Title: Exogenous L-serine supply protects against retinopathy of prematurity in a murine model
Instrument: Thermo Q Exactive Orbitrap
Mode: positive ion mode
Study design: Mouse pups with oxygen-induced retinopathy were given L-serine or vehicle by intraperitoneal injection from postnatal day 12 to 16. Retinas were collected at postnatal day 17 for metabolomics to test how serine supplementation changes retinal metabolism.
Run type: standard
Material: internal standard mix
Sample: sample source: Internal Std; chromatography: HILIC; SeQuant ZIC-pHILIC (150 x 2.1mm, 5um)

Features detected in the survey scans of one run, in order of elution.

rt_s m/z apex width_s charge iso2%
591 82.0521 1.1e4 11 - -
592 124.1251 5.2e4 8 - -
592 124.0752 4.1e4 12 - -
592 192.1567 3.7e4 7 - -
592 122.0576 9.0e3 15 - -
592 75.0850 8.6e3 14 - -
592 132.0764 6.7e3 44 - -
594 77.1038 4.1e4 15 - -
594 270.0845 3.4e4 12 - -
594 204.0711 2.2e4 8 - -
594 190.1010 1.9e4 14 - -
594 213.0861 1.1e4 14 - -
594 78.3575 9.6e3 30 - -
594 353.1467 8.8e3 8 - -
594 69.8927 7.7e3 14 - -
594 375.1287 6.3e3 10 - -
594 96.9954 6.1e3 28 - -
595 182.0805 5.3e4 14 - -
595 129.0639 5.0e4 14 - -
595 277.0883 4.9e4 119 - -
595 126.0724 4.1e4 12 - -
595 194.1118 3.8e4 12 - -
595 136.0753 2.5e4 17 - -
595 122.0962 2.0e4 18 - -
595 116.0883 1.7e4 11 - -
595 165.0540 1.6e4 12 - -
595 114.0727 1.3e4 14 - -
595 123.0439 1.2e4 11 - -
595 274.0268 8.4e3 14 - -
595 169.1329 7.3e3 165 - -
595 229.1426 7.2e3 101 - -
595 160.0963 7.0e3 88 - -
595 224.9872 6.9e3 48 - -
595 88.4579 6.7e3 48 - -
595 159.0466 6.7e3 141 - -
595 152.1065 6.6e3 47 - -
596 252.0451 4.2e4 14 - -
596 155.0701 3.2e4 19 - -
596 111.0811 2.9e4 11 - -
596 271.0806 2.4e4 17 - -
596 230.0633 2.0e4 12 - -
596 258.0531 2.0e4 11 - -
596 235.0678 1.5e4 14 - -
596 449.1537 1.2e4 11 - -
596 121.0315 9.3e3 57 - -
596 421.1547 9.0e3 7 - -
596 100.0662 8.9e3 11 - -
596 143.0820 7.0e3 29 - -
596 220.9245 6.4e3 23 - -
598 192.0585 3.6e4 11 - -
598 175.0570 1.6e4 15 - -
598 145.0670 1.5e4 15 - -
598 270.0467 1.2e4 12 - -
598 193.1139 9.0e3 8 - -
598 266.0737 7.5e3 35 - -
598 88.4579 7.0e3 86 - -
598 176.0888 6.8e3 17 - -
599 112.0951 6.5e3 43 - -
600 144.9497 4.0e4 62 - -
600 192.1579 1.3e4 12 - -
600 132.0653 7.6e3 87 - -
602 282.0467 1.2e4 79 - -
602 170.1533 7.2e3 60 - -
602 474.8921 6.6e3 15 - -
602 107.0857 6.4e3 18 - -
603 382.8754 6.9e3 70 - -
605 162.1119 8.9e3 40 - -
605 420.3172 7.1e3 15 - -
605 247.1655 6.3e3 12 - -
606 235.0917 1.1e4 7 - -
606 204.0859 8.3e3 112 - -
606 216.0346 6.3e3 18 - -
606 134.0809 6.3e3 43 - -
607 122.0565 1.2e4 61 - -
607 164.9950 7.6e3 39 - -
609 123.0844 4.3e4 55 - -
609 144.9509 3.5e4 15 - -
609 178.1068 3.4e4 11 - -
609 145.0143 3.1e4 12 - -
609 229.1539 1.7e4 16 - -
609 146.9483 1.6e4 14 - -
610 89.0350 2.3e4 16 - -
611 370.0510 1.3e4 8 - -
611 200.0577 1.0e4 112 - -
611 391.9593 9.1e3 67 - -
611 87.0444 8.6e3 46 - -
611 123.1167 6.9e3 23 - -
611 115.0866 6.7e3 33 - -
613 347.1436 6.4e3 44 - -
613 126.0741 6.3e3 55 - -
613 129.0544 6.1e3 33 - -
613 172.1690 6.1e3 30 - -
614 78.9847 7.1e3 61 - -
614 241.0306 6.0e3 21 - -
614 122.0584 6.0e3 15 - -
615 183.1009 6.7e3 40 - -
615 73.0653 6.2e3 22 - -
617 218.9355 1.4e4 71 - -
617 222.0241 6.4e3 12 - -
617 388.3408 6.0e3 35 - -
618 182.1646 8.5e3 41 - -
620 192.0317 2.6e4 17 - -
620 146.0266 1.1e4 14 - -
620 142.9476 7.1e3 70 - -
621 219.0258 1.1e4 17 - -
621 140.9587 1.0e4 70 - -
621 303.1175 9.6e3 90 - -
621 76.0762 7.9e3 58 - -
621 270.3144 7.3e3 88 - -
621 283.0440 7.2e3 100 - -
621 276.1067 6.7e3 39 - -
621 252.9962 6.7e3 26 - -
622 105.9535 5.6e4 19 - -
622 385.1770 8.7e3 64 - -
622 213.0725 7.7e3 51 - -
622 277.9812 7.3e3 11 - -
622 134.1172 6.5e3 30 - -
624 145.0141 3.5e4 7 - -
624 286.0406 9.9e3 43 - -
624 370.0511 7.8e3 7 - -
624 242.1044 7.1e3 37 - -
624 124.1118 6.6e3 15 - -
624 231.0650 6.6e3 51 - -
625 160.9008 8.7e3 70 - -
625 196.8837 6.7e3 39 - -
627 253.9450 9.7e3 40 - -
627 379.2367 6.7e3 39 - -
627 318.9375 6.3e3 24 - -
627 216.0346 6.2e3 18 - -
628 385.1277 2.0e4 14 - -
628 167.1032 1.8e4 14 - -
629 145.1331 7.8e3 39 - -
629 176.9609 7.7e3 21 - -
629 202.9208 7.3e3 39 - -
629 343.1303 6.7e3 32 - -
631 69.0340 8.4e3 53 - -
634 174.0866 1.5e4 38 - -
635 144.9272 4.5e4 69 - -
635 219.0466 1.8e4 247 - -
635 116.0019 1.3e4 40 - -
635 137.9835 7.9e3 40 - -
635 168.0761 7.1e3 33 - -
635 188.1274 6.8e3 19 - -
636 83.0608 3.1e4 48 - -
636 122.0963 1.9e4 39 - -
636 242.9718 1.7e4 73 - -
636 278.9020 1.6e4 73 - -
636 285.0066 8.6e3 51 - -
636 400.8862 8.4e3 39 - -
636 153.0905 7.8e3 51 - -
636 294.8759 7.7e3 21 - -
636 132.0652 7.5e3 31 - -
636 146.1647 7.3e3 33 - -
636 129.0656 7.1e3 46 - -
636 235.1683 6.7e3 71 - -
638 105.9535 5.9e4 23 - -
638 275.9269 6.9e3 36 - -
638 184.1073 6.8e3 8 - -
638 118.0791 6.0e3 12 - -
639 196.9536 6.6e3 40 - -
642 148.0962 3.5e4 14 - -
642 308.0898 1.3e4 15 - -
642 179.0631 7.6e3 98 - -
642 135.1165 6.8e3 32 - -
642 167.0249 6.1e3 11 - -
643 78.3567 1.1e4 24 - -
643 147.0548 7.0e3 66 - -
645 133.9952 9.3e3 20 - -
645 124.1118 8.6e3 14 - -
645 82.0656 8.3e3 131 - -
645 115.5362 8.1e3 18 - -
645 88.4582 7.5e3 16 - -
645 187.1509 7.1e3 12 - -
646 70.0656 3.5e4 16 - -
646 82.0521 2.0e4 11 - -
646 121.7097 1.7e4 11 - -
646 122.4600 1.6e4 11 - -
646 73.0603 1.6e4 7 - -
646 160.0395 1.5e4 8 - -
646 84.6706 1.1e4 39 - -
646 100.6449 1.1e4 14 - -
646 221.8452 9.8e3 34 - -
646 219.0675 9.5e3 11 - -
646 160.1074 9.3e3 25 - -
646 138.0910 8.8e3 157 - -
646 629.0370 8.8e3 10 - -
646 353.8340 8.6e3 62 - -
646 83.0859 7.2e3 30 - -
646 120.0807 6.9e3 113 - -
646 236.9088 6.8e3 10 - -
646 179.9772 6.3e3 30 - -
647 225.0317 5.9e4 11 - -
647 144.0659 5.6e4 11 - -
647 200.0608 4.2e4 9 - -
647 227.0298 3.0e4 11 - -
647 289.1447 2.7e4 11 - -
647 74.0790 2.1e4 12 - -
647 104.0739 1.8e4 12 - -
647 206.0399 1.4e4 14 - -
647 84.6707 1.4e4 11 - -
